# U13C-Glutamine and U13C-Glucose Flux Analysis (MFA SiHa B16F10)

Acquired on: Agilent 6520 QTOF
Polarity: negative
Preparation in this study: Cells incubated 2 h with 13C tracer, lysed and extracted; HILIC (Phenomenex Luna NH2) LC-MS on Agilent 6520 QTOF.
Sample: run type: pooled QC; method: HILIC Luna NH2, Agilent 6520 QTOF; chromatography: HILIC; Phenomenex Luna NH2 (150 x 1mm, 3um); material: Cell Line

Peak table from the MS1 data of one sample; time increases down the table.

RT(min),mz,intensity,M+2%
0.22,195.032,1.2e3,-
0.25,349.078,1.3e3,-
0.33,171.137,1.2e3,-
0.37,443.125,1.4e3,-
0.40,465.155,1.4e3,-
0.42,120.036,1.2e3,-
0.43,352.858,1.7e3,-
0.45,195.035,1.4e3,-
0.50,291.100,1.4e3,-
0.60,270.883,1.4e3,-
0.62,116.928,1.4e3,-
0.65,261.060,1.2e3,-
0.67,465.161,1.6e3,-
0.67,192.907,1.4e3,-
0.72,330.991,1.2e3,-
0.75,272.104,1.4e3,-
0.75,191.020,1.3e3,-
0.77,599.235,1.4e3,-
0.80,220.065,1.2e3,-
0.82,211.079,2.6e3,-
0.82,318.148,1.2e3,-
0.83,465.164,1.5e3,-
0.83,330.992,1.1e3,-
0.85,291.100,1.7e3,-
0.85,318.889,1.2e3,-
0.87,233.047,1.9e3,-
0.87,409.236,1.2e3,-
0.88,294.890,1.3e3,-
0.88,120.036,1.3e3,-
0.90,880.022,1.2e3,-
0.92,312.906,1.7e3,-
0.93,406.160,1.8e3,-
0.95,209.071,1.7e3,-
0.95,176.896,1.3e3,-
0.98,249.031,2.3e3,-
1.08,443.131,1.4e3,-
1.12,234.924,1.2e3,-
1.17,261.060,1.5e3,-
1.18,286.102,1.3e3,-
1.20,290.062,1.3e3,-
1.23,248.973,4.0e3,-
1.23,272.103,1.7e3,-
1.23,330.995,1.2e3,-
1.25,356.994,2.5e3,-
1.27,157.124,1.7e3,-
1.28,249.034,2.4e3,-
1.33,294.890,1.3e3,-
1.33,442.136,1.2e3,-
1.35,194.936,2.7e3,-
1.35,379.909,1.2e3,-
1.37,291.098,1.6e3,-
1.43,225.081,1.2e3,-
1.52,465.159,2.0e3,-
1.53,290.061,1.6e3,-
1.55,261.056,1.5e3,-
1.67,209.069,1.5e3,-
1.68,272.102,1.7e3,-
1.68,330.990,1.2e3,-
1.70,435.085,1.9e3,-
1.72,599.233,1.7e3,-
1.72,956.975,1.6e3,-
1.77,443.130,1.4e3,-
1.85,288.069,1.8e3,-
1.87,274.055,2.6e3,-
1.88,194.937,3.7e3,-
1.88,291.101,2.6e3,-
1.88,141.018,1.9e3,-
1.88,272.883,1.1e3,-
1.90,275.107,3.7e3,-
1.90,288.914,1.8e3,-
1.90,191.021,1.8e3,-
1.90,339.037,1.8e3,-
1.90,195.036,1.4e3,-
1.92,233.048,2.6e3,-
1.92,234.925,2.0e3,-
1.92,448.260,1.6e3,-
1.92,389.122,1.2e3,-
1.93,345.092,3.2e3,-
1.93,210.928,2.6e3,-
1.93,288.911,1.7e3,-
1.93,489.285,1.6e3,-
1.93,196.995,1.3e3,-
1.93,352.861,1.2e3,-
1.95,291.106,2.2e3,-
1.95,432.263,2.1e3,-
1.95,347.097,1.3e3,-
1.95,134.976,1.2e3,-
1.97,263.011,2.8e3,-
1.97,233.926,2.2e3,-
1.98,318.151,2.1e3,-
1.98,214.915,1.2e3,-
2.00,286.914,3.8e3,-
2.00,327.021,2.0e3,-
2.00,261.059,1.5e3,-
2.02,304.066,1.8e3,-
2.02,176.984,1.7e3,-
2.02,261.132,1.3e3,-
2.02,699.395,1.2e3,-
2.03,448.268,1.7e3,-
2.03,447.252,1.7e3,-
2.03,277.125,1.5e3,-
2.03,396.868,1.5e3,-
2.05,353.143,1.4e3,-
2.07,474.231,3.1e3,-
2.10,263.007,2.2e3,-
2.10,491.293,1.2e3,-
2.12,194.935,3.1e3,-
2.12,208.072,1.9e3,-
2.12,281.110,1.2e3,-
2.13,695.317,1.5e3,-
2.13,449.179,1.3e3,-
2.15,289.075,2.0e3,-
2.17,432.266,2.3e3,-
2.17,421.148,2.1e3,-
2.17,435.248,1.7e3,-
2.17,551.329,1.3e3,-
2.18,557.331,1.7e3,-
2.18,494.304,1.4e3,-
2.18,487.283,1.1e3,-
2.20,555.344,2.5e3,-
2.20,361.191,2.0e3,-
2.20,581.360,1.6e3,-
2.20,261.127,1.6e3,-
2.22,350.306,1.9e3,-
2.22,590.322,1.4e3,-
2.22,607.379,1.4e3,-
2.22,437.262,1.2e3,-
2.23,556.329,3.7e3,-
2.23,415.313,2.5e3,-
2.23,461.283,1.9e3,-
2.23,385.173,1.6e3,-
2.23,368.317,1.3e3,-
2.23,199.168,1.2e3,-
2.23,186.114,1.2e3,-
2.23,304.169,1.2e3,-
2.23,363.020,1.2e3,-
2.25,361.187,2.1e3,-
2.25,447.274,1.8e3,-
2.25,187.094,1.2e3,-
2.27,413.200,2.5e3,-
2.27,447.197,2.2e3,-
2.27,193.058,2.0e3,-
2.27,265.108,1.6e3,-
2.27,346.262,1.4e3,-
2.28,449.345,4.0e3,-
2.28,428.337,2.4e3,-
2.28,461.354,1.5e3,-
2.28,341.302,1.2e3,-
2.28,404.226,1.1e3,-
2.30,168.964,2.8e3,-
2.30,89.027,1.7e3,-
2.30,216.036,1.2e3,-
2.30,371.140,1.1e3,-
2.32,475.333,2.4e3,-
2.32,417.321,1.8e3,-
2.32,432.258,1.7e3,-
2.32,489.291,1.3e3,-
2.32,123.044,1.2e3,-
2.32,279.127,1.2e3,-
2.32,568.356,1.1e3,-
2.33,281.249,1.9e3,-
2.33,263.099,1.7e3,-
2.33,416.286,1.6e3,-
2.35,344.174,1.7e3,-
2.35,199.093,1.6e3,-
2.35,390.311,1.5e3,-
2.35,378.154,1.2e3,-
2.37,219.175,3.3e3,-
2.37,375.147,3.0e3,-
2.37,167.067,1.5e3,-
2.37,348.274,1.3e3,-
2.38,123.012,2.0e3,-
2.38,178.088,1.7e3,-
2.38,150.937,1.6e3,-
2.38,368.122,1.4e3,-
2.38,149.056,1.4e3,-
2.38,148.996,1.2e3,-
2.40,194.938,1.5e3,-
2.40,182.077,1.4e3,-
2.40,177.044,1.2e3,-
2.42,401.323,1.8e3,-
2.42,461.337,1.6e3,-
2.42,601.234,1.3e3,-
2.42,152.930,1.2e3,-
2.43,678.551,2.2e3,-
2.43,345.282,1.5e3,-
2.43,259.116,1.2e3,-
2.45,405.301,2.6e3,-
2.45,253.090,1.3e3,-
2.45,793.315,1.2e3,-
2.47,255.232,3.6e3,-
2.47,617.473,1.5e3,-
2.47,793.306,1.3e3,-
2.47,403.324,1.3e3,-
2.47,346.263,1.2e3,-
2.47,253.216,1.2e3,-
2.48,679.548,2.6e3,-
2.48,212.081,2.1e3,-
2.48,329.285,1.8e3,-
2.48,473.378,1.5e3,-
